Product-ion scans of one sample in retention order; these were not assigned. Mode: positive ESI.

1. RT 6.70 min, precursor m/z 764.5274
744.8443:46 745.1787:48 745.5152:31 745.8461:15 746.1837:4 746.5189:3 750.4993:3 750.7531:3 761.5102:13 761.7609:20 762.0130:18 762.2624:13 762.5095:6 764.5258:100

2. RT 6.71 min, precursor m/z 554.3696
104.9653:4 175.0134:4 184.8701:9 186.9764:3 200.9336:4 214.9541:3 254.9670:3 266.8799:3 393.3747:3 413.2617:2 510.3312:3 551.6309:15 552.6358:4 554.3691:100

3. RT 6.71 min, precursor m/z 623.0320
331.9456:14 351.9511:12 393.9628:24 413.9721:13 415.9648:13 455.9818:22 475.9893:28 477.9844:43 540.0046:100 558.0144:38 620.4095:38 620.9102:27 621.4143:14 623.0328:91

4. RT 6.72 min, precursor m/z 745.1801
117.0638:1 175.1119:1 194.9845:2 389.2432:1 409.2609:1 438.2817:1 447.2927:1 467.3036:1 505.3340:1 724.9841:1 725.2392:2 725.4898:2 737.5018:1 745.1797:100

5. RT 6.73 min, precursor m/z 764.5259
744.8455:45 745.1801:52 745.5132:30 745.8467:16 746.1828:6 750.7522:4 751.0027:4 761.5131:12 761.7620:17 762.0106:18 762.2619:12 762.5114:7 762.7589:4 764.5266:100

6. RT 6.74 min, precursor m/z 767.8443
744.8439:50 745.1793:59 745.5129:38 745.8480:22 746.1816:9 750.7494:5 764.1924:59 764.5262:100 764.8615:75 765.0172:5 765.1952:40 765.2623:7 765.5256:18 765.8661:6

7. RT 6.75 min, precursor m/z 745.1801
175.1139:1 186.1043:1 194.9831:1 380.2310:1 389.2430:1 409.2611:1 438.2838:1 467.3042:1 505.3335:1 724.9872:1 725.2442:1 725.4846:2 725.7379:1 745.1790:100

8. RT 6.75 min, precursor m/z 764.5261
744.8452:48 745.1787:53 745.5130:34 745.8477:18 746.1799:7 750.5011:3 750.7543:5 751.0051:4 761.5076:12 761.7605:14 762.0108:16 762.2643:11 762.5103:7 764.5268:100

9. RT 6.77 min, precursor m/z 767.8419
744.8444:42 745.1779:57 745.5123:36 745.8470:19 746.1807:6 750.7524:4 751.0031:4 764.1917:61 764.5262:100 764.8610:73 765.1957:40 765.2619:5 765.5257:21 765.8669:5

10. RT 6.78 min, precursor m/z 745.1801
117.0643:1 194.9833:1 389.2421:1 413.2575:1 438.2823:1 467.3067:1 496.3270:1 554.3683:1 554.8701:1 724.9890:1 725.2337:2 725.4944:1 728.9924:1 745.1787:100

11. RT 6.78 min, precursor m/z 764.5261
744.8450:44 745.1797:46 745.5134:25 745.8485:12 746.1834:5 750.4968:3 750.7537:4 751.0037:4 761.5084:8 761.7620:14 762.0110:15 762.2607:8 762.5120:6 764.5270:100

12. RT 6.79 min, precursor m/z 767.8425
744.8448:41 745.1794:46 745.5136:33 745.8478:18 746.1835:7 750.5024:4 751.0049:4 764.1915:57 764.5264:100 764.8616:77 765.1954:35 765.5288:17 765.7642:4 765.8644:6

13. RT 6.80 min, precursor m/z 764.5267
744.8433:43 745.1798:45 745.5145:27 745.8505:12 746.1824:5 750.7527:5 751.0059:4 761.5137:10 761.7614:13 762.0104:13 762.2619:11 762.5114:6 762.7610:3 764.5277:100

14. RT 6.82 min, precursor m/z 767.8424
744.8452:37 745.1795:45 745.5131:30 745.8467:17 746.1844:6 750.7507:5 751.0059:4 764.1921:65 764.5270:100 764.8611:72 765.1952:32 765.2577:4 765.5278:19 765.8629:4

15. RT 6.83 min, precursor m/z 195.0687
69.0097:2 70.0323:3 81.0114:2 83.0282:12 97.0122:2 109.0123:4 110.0439:27 123.0171:15 124.0900:2 138.0418:100 139.0434:6 154.0484:2 195.0678:36

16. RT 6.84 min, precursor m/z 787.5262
744.8461:47 745.1782:50 745.5147:41 745.8505:20 763.5191:17 763.8548:22 764.1920:95 764.5270:100 764.8611:66 765.1944:38 765.5285:17 783.8732:41 784.2081:31 787.5277:41

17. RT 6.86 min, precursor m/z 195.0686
68.0024:2 82.0206:2 83.0291:10 109.0112:6 110.0428:19 111.0282:2 123.0165:21 138.0419:100 139.0440:3 154.0529:3 195.0681:33

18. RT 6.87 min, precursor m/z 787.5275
744.8441:40 745.1797:45 745.5137:37 763.5206:17 763.8548:15 764.1915:89 764.5266:100 764.8595:63 765.1965:34 783.5407:15 783.8727:42 784.2056:32 784.5411:23 787.5282:43

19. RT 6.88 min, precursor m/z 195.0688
69.0102:3 70.0315:3 83.0297:8 98.0284:2 109.0116:7 110.0430:20 123.0162:12 124.0176:1 138.0419:100 139.0446:5 195.0688:22

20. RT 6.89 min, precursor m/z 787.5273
744.8431:29 745.1794:43 745.5136:33 763.5195:18 763.8536:20 764.1909:84 764.5261:100 764.8609:65 765.1951:31 765.5282:14 783.8740:42 784.2094:28 784.5386:17 787.5293:44

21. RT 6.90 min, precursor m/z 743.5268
194.9839:29 351.2159:19 724.9880:17 725.2372:27 725.4905:31 725.7372:21 728.9859:18 739.7415:41 739.8380:18 739.9977:98 740.1702:22 740.2483:100 740.4976:64 740.7441:37

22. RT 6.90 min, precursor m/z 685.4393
64.9452:1 104.9630:2 184.8676:1 421.1270:2 519.2602:4 643.4346:2 681.4719:2 681.8007:6 681.9504:2 682.1335:3 682.2197:1 682.4684:3 683.4683:4 685.4371:100

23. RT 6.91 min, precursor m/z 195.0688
69.0101:2 83.0289:7 98.0311:1 109.0110:3 110.0436:31 123.0169:14 124.0865:1 138.0416:100 139.0464:4 154.0464:2 169.1132:2 195.0682:25

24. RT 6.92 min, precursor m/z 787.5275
744.8462:30 745.1794:40 745.5156:20 763.5208:12 763.8555:15 764.1920:90 764.5268:100 764.8614:63 765.1947:31 783.5374:13 783.8723:42 784.2095:46 784.5414:33 787.5303:40

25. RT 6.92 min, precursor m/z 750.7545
214.9508:5 685.4351:13 714.2355:8 714.4849:6 725.8359:11 736.4848:6 739.4860:8 739.7389:6 739.9955:7 747.2520:6 747.5068:9 748.8540:5 749.1769:10 750.7539:100

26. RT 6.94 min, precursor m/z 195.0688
69.0106:2 70.0317:3 81.0135:2 82.0216:2 83.0280:5 98.0310:3 109.0124:6 110.0433:28 123.0165:19 124.0864:2 138.0419:100 139.0440:4 154.0543:3 195.0683:24

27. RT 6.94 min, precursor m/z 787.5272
744.8450:26 745.1794:40 745.5129:23 763.8557:17 764.1910:89 764.5260:100 764.8616:65 765.1960:31 765.5280:17 783.5406:14 783.8737:70 784.2090:45 784.5400:30 787.5292:41

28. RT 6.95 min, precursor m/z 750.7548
198.9568:6 228.9682:5 685.4419:8 686.4448:5 710.4756:5 714.2197:8 714.7307:6 725.8330:6 730.1683:5 739.5081:5 739.7440:6 739.9974:4 747.4966:6 750.7526:100

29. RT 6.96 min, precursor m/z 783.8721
744.8430:8 745.1793:12 751.0042:8 751.2536:7 763.5178:10 763.8559:18 764.1923:98 764.5262:100 764.8605:57 765.1923:34 765.5283:14 765.7654:7 780.2055:7 783.8729:63

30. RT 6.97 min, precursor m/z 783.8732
744.8474:11 745.1740:10 745.5116:9 750.7606:8 763.5174:14 763.8532:19 764.1927:89 764.5270:100 764.8619:69 765.1964:32 765.2592:10 765.5199:16 780.5334:8 783.8754:69

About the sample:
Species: Paenibacillus
Mass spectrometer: impact HD
Preparation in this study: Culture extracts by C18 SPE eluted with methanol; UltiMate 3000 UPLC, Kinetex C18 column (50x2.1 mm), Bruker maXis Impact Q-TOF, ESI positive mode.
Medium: Nutrient Broth
Treatment: coffee extract
Material: bacterial culture extract
Time: 48 h
Data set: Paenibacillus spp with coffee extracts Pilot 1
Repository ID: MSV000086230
